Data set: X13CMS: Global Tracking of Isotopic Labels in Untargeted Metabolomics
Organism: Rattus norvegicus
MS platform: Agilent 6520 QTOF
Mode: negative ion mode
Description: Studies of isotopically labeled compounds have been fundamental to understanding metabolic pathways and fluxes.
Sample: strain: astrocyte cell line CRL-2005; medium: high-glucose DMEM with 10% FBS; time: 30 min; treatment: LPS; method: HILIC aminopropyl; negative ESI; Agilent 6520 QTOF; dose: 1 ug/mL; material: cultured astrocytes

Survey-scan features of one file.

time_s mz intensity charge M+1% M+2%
1148 355.024 3.8e3 - - -
1148 205.024 3.7e3 - - -
1148 683.949 3.3e3 - - -
1148 417.044 3.1e3 - - -
1148 765.933 3.0e3 - - -
1148 799.877 2.8e3 - - -
1148 499.046 2.7e3 - - -
1148 577.053 2.3e3 - - -
1149 353.945 5.3e3 - - -
1149 657.902 3.2e3 - - -
1149 797.869 2.5e3 - - -
1149 399.048 2.4e3 - - -
1149 563.050 2.3e3 - - -
1149 927.896 2.2e3 - - -
1150 261.063 4.1e3 - - -
1150 437.946 3.4e3 - - -
1150 271.944 3.1e3 - - -
1150 821.887 2.9e3 - - -
1150 658.967 2.7e3 - - -
1151 171.036 6.4e3 - - -
1151 254.024 3.7e3 - - -
1151 157.028 3.6e3 - - -
1151 575.904 2.9e3 - - -
1151 63.963 2.7e3 - - -
1152 692.961 3.9e3 - - -
1152 297.985 3.7e3 - - -
1152 317.966 3.3e3 - - -
1152 832.913 2.6e3 - - -
1152 728.870 2.5e3 - - -
1152 457.926 2.4e3 - - -
1152 317.049 2.4e3 - - -
1153 796.994 3.0e3 - - -
1153 281.244 2.7e3 - - -
1153 331.898 2.5e3 - - -
1153 774.929 2.5e3 - - -
1153 576.982 2.5e3 - - -
1153 881.851 2.4e3 - - -
1153 845.911 2.3e3 - - -
1154 517.949 5.0e3 - - -
1154 705.978 4.0e3 - - -
1154 399.968 3.9e3 - - -
1154 552.939 2.4e3 - - -
1155 659.899 2.7e3 - - -
1155 625.988 2.7e3 - - -
1155 250.060 2.4e3 - - -
1155 413.902 2.4e3 - - -
1155 765.907 2.3e3 - - -
1155 775.838 2.3e3 - - -
1156 315.968 4.9e3 - - -
1156 355.944 3.4e3 - - -
1156 186.037 3.1e3 - - -
1156 749.991 3.1e3 - - -
1156 455.928 2.7e3 - - -
1156 619.928 2.5e3 - - -
1156 329.902 2.5e3 - - -
1156 351.880 2.5e3 - - -
1156 495.903 2.3e3 - - -
1157 574.985 2.6e3 - - -
1157 291.924 2.4e3 - - -
1158 344.134 6.7e3 1 27 -
1158 668.008 4.5e3 - - -
1158 300.111 3.2e3 - - -
1158 293.922 2.9e3 - - -
1158 329.132 2.5e3 - - -
1159 750.916 3.3e3 - - -
1159 493.905 2.7e3 - - -
1159 375.924 2.5e3 - - -
1159 668.935 5.4e3 - - -
1159 648.027 4.5e3 - - -
1159 808.883 2.9e3 - - -
1159 411.902 2.5e3 - - -
1159 799.844 2.4e3 - - -
1159 254.083 2.3e3 - - -
1159 378.927 2.3e3 - - -
1159 273.941 2.3e3 - - -
1159 787.927 2.2e3 - - -
1160 681.936 3.4e3 - - -
1160 294.841 3.0e3 - - -
1160 373.927 2.7e3 - - -
1160 482.891 2.2e3 - - -
1161 229.078 5.1e3 - - -
1161 704.850 2.9e3 - - -
1161 577.905 2.7e3 - - -
1161 400.892 2.4e3 - - -
1162 726.891 4.0e3 - - -
1162 749.978 2.6e3 - - -
1163 170.042 6.5e3 - - -
1163 233.967 4.8e3 - - -
1163 402.971 3.7e3 - - -
1163 536.853 3.5e3 - - -
1163 563.963 2.9e3 - - -
1163 540.853 2.6e3 - - -
1163 676.814 2.5e3 - - -
1163 646.883 2.4e3 - - -
1164 678.813 3.2e3 - - -
1164 654.775 2.3e3 - - -
1164 334.048 2.2e3 - - -
1165 304.132 4.4e3 - - -
1165 538.854 4.1e3 - - -
1165 185.073 3.2e3 - - -
